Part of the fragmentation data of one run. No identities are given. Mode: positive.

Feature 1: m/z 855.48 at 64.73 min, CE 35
>30%: 596.42,829.64,838.17 | 5-30%: 298.03,317.16,435.21,533.26,595.40,779.96,826.30,846.62

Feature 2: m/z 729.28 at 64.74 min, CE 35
>30%: 697.12 | 5-30%: 385.15,643.00,653.30 | <5%: 365.20,490.42,679.33,684.44,711.24,720.62

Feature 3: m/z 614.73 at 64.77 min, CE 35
>30%: 373.47,433.19,446.47,491.22,510.11,555.34,578.36,579.20,583.48,597.34,614.54 | 5-30%: 315.00,369.52,393.97,436.41,449.35,499.34,512.17,556.86,568.67,577.20,605.47

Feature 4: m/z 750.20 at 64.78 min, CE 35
>30%: 547.64,682.63,688.20,718.73,732.22 | 5-30%: 290.40,444.48,445.28,473.25,552.70,553.57,565.54,583.27,651.44,654.15,662.51,668.09,678.43,713.18,714.23,733.07,744.82

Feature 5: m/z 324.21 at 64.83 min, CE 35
>30%: 268.10 | <5%: 212.11

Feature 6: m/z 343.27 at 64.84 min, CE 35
>30%: 325.19 | <5%: 307.23

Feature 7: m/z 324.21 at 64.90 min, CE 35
>30%: 268.21 | <5%: 212.11

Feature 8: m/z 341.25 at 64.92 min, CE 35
>30%: 325.24 | <5%: 307.23

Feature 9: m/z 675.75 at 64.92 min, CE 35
>30%: 643.24,644.48,645.51,657.30,658.34 | 5-30%: 307.91,316.30,324.23,328.99,369.31,377.84,459.23,495.00,497.60,557.23,595.75,597.67,610.40,613.41,616.40,620.88,622.34

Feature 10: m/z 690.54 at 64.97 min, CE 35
>30%: 260.12,280.33,316.22,317.36,318.39,472.39,518.25,592.57,653.09,654.41,672.39 | 5-30%: 194.20,312.26,549.63,560.94,570.49,575.15,578.78,581.69,603.25,638.65,642.22

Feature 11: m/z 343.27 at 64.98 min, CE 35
>30%: 325.24 | <5%: 307.27

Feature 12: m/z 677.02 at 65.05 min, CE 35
>30%: 644.39,645.35,646.37,658.31,659.38 | 5-30%: 316.26,617.20,618.40,647.39 | <5%: 336.42,454.30,498.49,499.36,517.34,557.41,558.23,588.70,614.28,630.25,631.23

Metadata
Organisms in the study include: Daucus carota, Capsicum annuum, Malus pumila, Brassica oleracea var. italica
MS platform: LTQ-FT (Thermo Fisher Scientific)
Sample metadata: tissue: shoot; organism: Brassica rapa var. pekinensis; isolate: KDRI2022_SE62_KP005
Data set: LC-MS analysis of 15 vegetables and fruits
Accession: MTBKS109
